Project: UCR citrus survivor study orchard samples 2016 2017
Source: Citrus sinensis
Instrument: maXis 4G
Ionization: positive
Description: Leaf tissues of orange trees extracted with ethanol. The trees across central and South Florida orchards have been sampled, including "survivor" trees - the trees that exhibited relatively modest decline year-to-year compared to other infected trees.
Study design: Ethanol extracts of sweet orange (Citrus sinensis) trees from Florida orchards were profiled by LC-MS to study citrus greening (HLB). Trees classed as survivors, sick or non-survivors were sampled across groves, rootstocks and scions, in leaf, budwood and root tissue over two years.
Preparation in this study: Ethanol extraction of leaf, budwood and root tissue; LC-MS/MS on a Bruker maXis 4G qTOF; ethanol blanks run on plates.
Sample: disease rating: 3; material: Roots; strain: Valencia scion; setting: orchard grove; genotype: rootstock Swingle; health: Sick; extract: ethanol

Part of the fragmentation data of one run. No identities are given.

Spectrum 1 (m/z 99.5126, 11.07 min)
88.006 11
97.010 100
98.006 30

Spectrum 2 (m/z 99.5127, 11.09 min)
88.006 16
97.010 100
97.050 20

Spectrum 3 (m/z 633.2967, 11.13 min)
223.066 22
225.046 19
250.156 21
285.010 10
299.064 13
300.068 15
301.060 15
310.108 37
338.102 99
339.102 10
340.125 10
355.068 15
356.073 16
357.067 24
371.102 13
372.096 15
373.101 47
374.098 13
447.117 12
587.253 43
588.255 27
633.295 100

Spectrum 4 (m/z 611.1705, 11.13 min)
167.056 13
223.064 60
225.042 44
226.046 8
227.037 14
267.003 22
268.977 19
285.005 29
287.015 9
297.078 11
299.056 41
300.063 16
355.068 84
356.067 21
357.067 12
359.027 19
361.033 8
371.104 100
372.109 23
373.094 19
446.113 9
609.405 8

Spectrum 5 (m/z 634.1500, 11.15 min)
170.061 10
181.089 10
194.098 12
226.063 13
250.159 26
252.172 17
310.111 47
311.110 14
338.101 33
339.109 25
340.109 9
355.068 9
373.108 14
374.112 11
390.129 16
447.124 17
587.254 50
588.262 17
589.265 61
590.002 9
590.284 19
634.151 100

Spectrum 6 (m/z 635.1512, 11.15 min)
87.044 5
174.033 4
194.098 5
250.160 13
252.173 16
284.057 5
300.065 4
310.108 16
311.124 5
338.103 43
339.101 9
340.105 5
373.110 6
587.254 18
588.265 7
589.227 7
589.265 28
590.264 12
591.274 4
633.150 100
633.296 48
635.150 36

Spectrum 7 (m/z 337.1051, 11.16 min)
125.098 7
216.063 8
261.226 9
268.969 8
270.871 7
290.876 7
298.309 6
310.840 7
335.125 6
335.237 5
335.257 7
337.109 100

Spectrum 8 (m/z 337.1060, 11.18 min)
165.125 11
169.057 11
170.888 10
174.124 9
216.865 11
224.116 7
250.863 9
254.288 5
261.229 8
266.153 6
268.856 6
288.867 8
335.266 7
337.106 100

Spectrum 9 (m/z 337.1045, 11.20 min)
147.071 6
149.139 6
195.081 4
204.885 5
209.868 5
210.041 5
215.966 6
270.868 4
280.834 6
284.002 5
293.988 3
310.037 4
310.847 5
312.976 4
317.936 7
326.906 3
335.252 6
337.103 100

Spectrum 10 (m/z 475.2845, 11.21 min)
203.039 6
215.031 3
217.052 5
229.049 2
243.102 2
257.084 9
258.085 3
259.096 13
260.096 2
269.085 4
271.095 9
273.115 3
297.115 2
313.143 61
314.149 16
315.143 2
365.178 2
419.218 5
420.225 3
472.251 2
475.284 100

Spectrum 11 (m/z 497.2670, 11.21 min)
85.030 2
89.058 2
115.966 2
174.994 2
180.884 3
237.005 2
281.076 2
285.147 2
326.967 3
331.220 2
334.979 2
352.226 2
402.115 2
407.736 2
412.924 3
434.748 3
453.760 4
490.274 2
494.573 5
495.563 2
495.764 2
497.264 100

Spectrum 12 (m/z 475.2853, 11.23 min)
203.033 5
229.087 2
243.062 2
257.085 7
259.100 7
271.098 3
297.113 3
299.127 2
309.108 2
311.126 3
313.144 64
314.146 10
337.143 2
419.220 8
420.227 3
475.286 100

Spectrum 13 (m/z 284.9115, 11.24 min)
86.062 20
116.971 19
185.879 14
193.875 16
207.210 18
221.870 27
228.897 16
230.885 23
233.897 55
238.882 19
241.886 20
244.880 30
245.879 19
246.910 18
251.924 22
253.903 19
258.914 15
261.894 100
262.854 18
263.885 57
279.910 32
284.911 18

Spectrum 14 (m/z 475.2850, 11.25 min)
98.103 4
121.107 5
161.135 5
177.166 4
203.035 9
217.051 4
243.062 5
257.084 10
258.080 5
258.109 4
259.096 17
271.095 10
297.110 14
313.144 100
313.206 4
314.148 10
315.156 6
327.165 4
351.001 4
419.218 17
473.312 5
475.283 71

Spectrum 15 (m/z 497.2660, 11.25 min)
115.960 6
169.081 5
226.954 5
234.128 6
235.137 7
239.988 5
250.108 5
250.159 48
251.169 6
298.986 5
318.958 5
326.113 7
348.776 6
361.173 7
372.053 5
384.735 7
427.701 6
431.097 5
475.095 6
494.567 24
495.574 8
497.262 100

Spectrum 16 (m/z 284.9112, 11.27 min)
116.972 23
132.980 11
191.108 14
192.871 9
200.196 9
208.999 9
220.876 9
228.898 28
233.882 15
238.884 10
239.877 17
241.898 9
245.874 11
251.911 9
261.893 12
262.897 11
263.890 19
266.278 9
279.905 100
281.899 19
283.096 13
283.288 11

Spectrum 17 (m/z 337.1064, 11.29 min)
95.088 10
97.093 5
114.091 8
121.101 6
129.110 6
163.915 9
203.877 6
240.233 8
251.235 4
253.119 9
253.901 6
259.900 4
262.020 5
294.187 8
296.329 4
297.068 4
303.297 5
319.185 8
321.313 6
322.331 5
335.239 4
337.107 100

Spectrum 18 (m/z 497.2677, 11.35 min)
91.119 5
143.048 5
191.041 5
213.113 5
228.185 5
243.296 4
284.813 4
297.154 3
318.897 5
324.114 5
335.129 17
336.125 4
377.123 5
380.188 4
412.806 4
428.723 6
451.210 4
473.921 4
494.565 21
495.272 4
495.553 6
497.269 100

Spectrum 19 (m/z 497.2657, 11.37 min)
137.133 5
158.060 4
239.919 4
280.914 4
313.155 5
328.229 4
335.125 10
336.084 4
336.129 5
360.327 5
368.827 4
389.755 4
402.251 4
416.326 4
431.743 6
449.200 4
481.264 4
494.385 7
494.572 31
494.692 4
495.560 4
497.267 100

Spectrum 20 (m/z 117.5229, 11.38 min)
75.054 34
76.932 100
94.945 94
109.015 34

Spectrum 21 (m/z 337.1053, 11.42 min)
107.082 8
111.120 10
155.133 8
171.124 15
202.840 5
204.021 5
242.016 5
268.062 5
268.264 4
285.024 10
290.888 6
298.063 5
301.874 8
303.300 6
321.318 7
337.104 100

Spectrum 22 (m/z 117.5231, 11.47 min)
76.930 100
94.930 63
95.945 78
98.935 74

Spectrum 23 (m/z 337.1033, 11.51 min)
111.118 7
121.102 6
135.121 11
137.121 5
163.152 9
168.103 9
199.185 7
202.851 8
210.876 7
226.215 7
235.225 6
254.890 9
272.863 8
292.863 8
296.852 10
313.875 6
321.248 6
321.316 11
325.237 8
326.911 6
335.144 14
337.102 100

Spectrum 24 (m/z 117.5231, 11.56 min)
76.936 33
94.942 100

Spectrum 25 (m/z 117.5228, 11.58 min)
76.934 100
92.944 32
104.940 39

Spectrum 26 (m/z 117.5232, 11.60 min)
76.932 40
94.940 100
97.089 46

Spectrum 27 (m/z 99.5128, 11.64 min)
82.067 23
88.006 72
90.972 14
97.008 100

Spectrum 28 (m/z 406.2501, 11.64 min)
97.103 10
109.027 13
145.047 11
173.033 14
197.030 12
339.214 17
376.735 18
384.245 26
384.748 17
385.693 11
385.739 100
386.136 12
386.242 36
386.742 13
387.239 31
387.745 22
388.213 19
394.745 77
395.248 33
395.750 38
397.741 15
406.253 23

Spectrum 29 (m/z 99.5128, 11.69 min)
74.938 27
78.999 35
82.063 24
97.010 100
98.009 25

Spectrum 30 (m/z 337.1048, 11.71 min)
83.086 7
164.083 9
173.087 5
186.981 4
223.225 14
226.133 5
232.176 6
234.867 6
246.884 6
288.867 9
288.903 6
308.902 7
334.942 6
337.107 100

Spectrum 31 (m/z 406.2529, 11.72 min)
91.037 17
97.030 10
115.024 10
125.063 15
149.016 11
157.991 11
179.943 10
215.992 11
228.013 10
250.129 11
264.055 10
311.140 12
351.198 11
384.234 26
385.740 100
386.240 15
387.731 14
394.749 77
395.238 29
396.241 13
396.744 15
397.243 19

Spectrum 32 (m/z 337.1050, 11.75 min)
88.075 8
97.064 9
116.961 4
148.883 10
175.122 5
197.954 3
211.139 6
227.076 5
247.169 5
252.843 4
254.891 3
280.060 5
288.884 5
290.873 3
302.860 7
315.160 6
334.882 5
335.180 11
337.104 100

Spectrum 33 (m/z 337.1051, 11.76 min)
81.071 17
125.132 10
146.971 6
179.142 7
184.883 10
208.882 15
230.011 7
238.861 5
243.054 7
282.818 6
288.877 5
294.927 5
294.994 12
296.049 6
296.327 8
329.888 8
333.873 11
335.171 11
335.229 9
337.105 100

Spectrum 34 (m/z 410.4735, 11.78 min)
107.068 3
186.231 6
190.900 3
259.097 4
265.873 3
284.812 3
285.089 4
288.828 3
298.779 2
320.829 2
324.246 2
327.354 2
340.792 3
369.017 3
378.842 2
387.057 4
387.826 2
394.972 2
405.862 4
407.760 2
410.472 100

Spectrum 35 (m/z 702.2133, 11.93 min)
175.133 23
223.063 75
224.068 52
262.258 26
285.011 49
297.081 23
299.060 78
355.074 94
360.023 28
361.030 22
371.101 100
429.093 24
445.113 56
447.139 29
573.493 26
575.505 67
576.504 35
577.508 21
618.211 21
633.232 42
634.229 24
700.497 19

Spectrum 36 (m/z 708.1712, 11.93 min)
87.042 18
162.907 11
184.073 11
224.061 10
265.201 12
299.066 15
312.103 9
327.155 15
351.136 11
359.018 9
359.285 10
361.040 11
374.097 12
397.726 9
414.672 13
430.212 9
447.097 9
448.108 10
461.713 10
502.487 10
585.440 10
708.170 100

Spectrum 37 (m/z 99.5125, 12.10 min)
74.938 10
88.007 16
97.010 100

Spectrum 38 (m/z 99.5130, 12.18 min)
78.999 22
88.007 62
97.011 100

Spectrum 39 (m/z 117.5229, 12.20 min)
94.944 100

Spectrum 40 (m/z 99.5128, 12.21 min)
88.004 26
97.010 88
98.008 31
99.512 100

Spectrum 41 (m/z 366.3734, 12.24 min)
90.976 24
93.069 25
121.098 21
125.135 13
136.123 23
156.141 16
162.900 19
192.189 27
206.914 15
223.037 15
241.064 21
260.070 14
268.259 17
271.976 11
299.948 15
316.204 22
319.056 12
327.065 15
349.344 37
350.358 23
360.927 16
366.378 100

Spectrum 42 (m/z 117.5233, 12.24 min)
94.945 76
100.960 100

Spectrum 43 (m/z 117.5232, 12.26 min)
76.935 75
94.945 100
107.942 90

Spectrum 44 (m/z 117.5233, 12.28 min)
76.932 61
89.056 57
92.949 100
94.941 75

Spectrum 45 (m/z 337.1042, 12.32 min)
144.107 5
192.896 14
200.858 6
206.898 10
213.942 15
270.868 10
275.103 9
291.894 9
293.860 7
297.024 10
312.879 8
313.870 9
335.232 9
337.108 100

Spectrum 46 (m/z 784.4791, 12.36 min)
87.045 4
181.090 5
196.113 9
197.115 3
250.157 17
251.156 4
252.174 100
253.178 14
499.311 14
501.329 6
502.325 4
782.464 3
784.482 5

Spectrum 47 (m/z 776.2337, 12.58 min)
167.055 37
184.075 13
223.063 77
224.067 13
225.045 33
267.001 19
285.009 72
297.081 23
299.062 66
300.065 19
301.062 13
355.074 75
356.072 31
357.075 16
359.025 53
371.105 100
372.110 31
429.085 47
445.121 29
446.123 17
503.114 19
776.239 19

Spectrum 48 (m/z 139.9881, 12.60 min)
96.052 25
115.964 21
116.971 100
117.960 26
118.967 45
126.965 27
127.956 16
133.962 30
134.983 19
139.984 96

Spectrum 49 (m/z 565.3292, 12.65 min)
90.974 4
158.961 4
160.977 4
191.910 4
207.002 4
208.210 3
224.864 3
226.955 6
285.818 5
310.309 4
327.335 4
337.102 4
338.336 4
347.787 4
382.271 6
386.959 4
401.007 5
414.756 4
477.016 4
524.406 7
562.466 4
565.331 100

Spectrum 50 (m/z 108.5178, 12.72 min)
100.015 93
101.013 100

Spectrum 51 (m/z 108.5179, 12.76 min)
98.519 66
99.510 44
100.503 39
108.517 100

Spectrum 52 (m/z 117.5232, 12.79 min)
76.934 44
94.940 100
111.955 37

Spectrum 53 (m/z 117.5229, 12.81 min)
74.937 31
75.054 79
93.960 31
94.945 100

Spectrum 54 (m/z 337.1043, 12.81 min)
83.088 5
111.078 6
160.096 5
222.863 4
280.097 5
284.056 6
337.104 100

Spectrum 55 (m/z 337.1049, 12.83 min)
81.072 6
135.969 5
148.074 6
151.100 5
173.105 6
190.912 8
240.911 6
254.952 3
280.131 6
292.859 5
294.048 3
297.096 6
314.685 6
322.238 3
335.222 5
337.107 100

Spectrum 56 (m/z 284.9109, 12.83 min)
80.948 19
117.960 10
118.969 10
198.847 11
208.887 14
210.882 15
217.887 11
220.874 16
228.891 31
238.882 10
243.886 10
248.907 9
253.069 13
253.906 10
256.887 12
261.819 9
261.865 11
261.897 100
279.903 43
283.154 11
283.195 11
283.281 22

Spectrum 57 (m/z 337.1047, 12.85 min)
99.118 2
121.061 3
132.988 3
149.130 3
166.106 6
169.117 3
184.887 4
190.908 6
211.206 3
219.040 3
230.935 3
240.929 3
245.208 5
253.875 2
267.000 2
270.866 3
275.977 3
288.883 2
290.828 3
332.919 4
337.106 100

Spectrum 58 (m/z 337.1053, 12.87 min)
83.081 6
200.861 3
200.897 4
202.874 6
208.905 7
212.119 4
253.136 7
262.159 6
284.056 8
291.156 5
296.137 5
303.301 5
310.110 5
321.332 10
324.090 6
335.036 8
337.103 100

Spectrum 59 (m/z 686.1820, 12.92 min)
190.905 9
207.033 10
223.064 47
225.043 68
226.047 28
227.030 9
281.052 12
285.010 25
297.085 35
298.088 10
299.062 81
300.064 11
355.069 85
356.071 23
357.068 8
359.029 18
371.103 84
372.101 25
373.086 27
429.087 16
430.090 10
686.183 100

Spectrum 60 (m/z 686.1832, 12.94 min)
149.042 14
190.902 14
223.064 67
224.066 16
225.045 47
227.029 11
266.999 11
281.048 12
285.009 22
298.091 14
299.063 89
300.070 16
301.065 17
355.071 100
356.054 17
357.060 11
359.023 18
371.101 95
372.103 14
373.079 15
373.103 13
686.179 61

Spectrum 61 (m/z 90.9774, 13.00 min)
88.001 100

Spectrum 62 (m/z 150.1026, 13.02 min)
93.042 5
109.074 8
111.086 7
121.041 8
122.070 9
123.097 12
134.072 12
139.097 12
150.104 100

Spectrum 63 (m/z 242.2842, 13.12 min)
85.099 13
106.950 9
111.054 7
113.133 8
115.964 12
131.049 8
133.973 8
144.078 7
162.090 9
179.980 8
186.072 8
189.054 15
200.072 8
201.977 11
210.887 7
211.884 8
215.897 23
242.288 100
